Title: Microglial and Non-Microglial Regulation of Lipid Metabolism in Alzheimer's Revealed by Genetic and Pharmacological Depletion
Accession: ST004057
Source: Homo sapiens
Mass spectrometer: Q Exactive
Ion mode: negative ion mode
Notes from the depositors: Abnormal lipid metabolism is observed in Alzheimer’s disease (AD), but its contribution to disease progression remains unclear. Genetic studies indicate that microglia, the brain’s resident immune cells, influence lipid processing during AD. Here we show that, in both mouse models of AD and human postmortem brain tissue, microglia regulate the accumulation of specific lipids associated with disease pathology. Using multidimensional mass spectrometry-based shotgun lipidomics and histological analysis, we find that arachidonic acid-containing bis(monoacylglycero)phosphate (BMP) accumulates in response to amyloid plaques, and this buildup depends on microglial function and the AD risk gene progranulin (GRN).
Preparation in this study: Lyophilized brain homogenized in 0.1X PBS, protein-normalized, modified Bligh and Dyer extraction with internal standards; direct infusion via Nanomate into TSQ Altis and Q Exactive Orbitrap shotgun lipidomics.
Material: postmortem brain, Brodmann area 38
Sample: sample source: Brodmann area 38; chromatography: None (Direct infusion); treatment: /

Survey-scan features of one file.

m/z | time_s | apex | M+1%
634.367 | 177 | 4.6e4 | -
558.309 | 177 | 4.4e4 | -
809.929 | 177 | 4.2e4 | -
918.494 | 177 | 4.0e4 | -
641.942 | 177 | 3.8e4 | -
684.535 | 177 | 3.6e4 | -
823.576 | 178 | 5.3e4 | -
696.600 | 178 | 5.2e4 | -
880.526 | 178 | 5.1e4 | -
718.460 | 178 | 5.0e4 | -
596.351 | 178 | 5.0e4 | -
845.559 | 178 | 4.6e4 | -
588.501 | 178 | 3.8e4 | -
721.515 | 179 | 5.0e4 | -
682.471 | 179 | 3.7e4 | -
717.520 | 180 | 4.1e4 | -
570.335 | 180 | 3.4e4 | -
886.500 | 180 | 5.4e4 | -
607.884 | 180 | 4.2e4 | -
862.647 | 180 | 4.1e4 | -
915.634 | 180 | 3.8e4 | -
805.552 | 181 | 5.1e4 | -
702.510 | 181 | 5.0e4 | -
592.860 | 181 | 5.0e4 | -
934.655 | 181 | 4.7e4 | -
878.490 | 181 | 4.5e4 | -
892.479 | 181 | 4.4e4 | -
905.650 | 181 | 4.3e4 | -
737.438 | 181 | 3.9e4 | -
889.571 | 182 | 5.2e4 | -
617.868 | 182 | 4.8e4 | -
810.938 | 182 | 4.5e4 | -
864.532 | 182 | 3.6e4 | -
665.434 | 182 | 5.1e4 | -
776.501 | 183 | 4.4e4 | -
803.514 | 183 | 4.2e4 | -
566.949 | 183 | 3.6e4 | -
717.934 | 184 | 4.4e4 | -
730.496 | 186 | 4.2e4 | -
685.585 | 186 | 4.1e4 | -
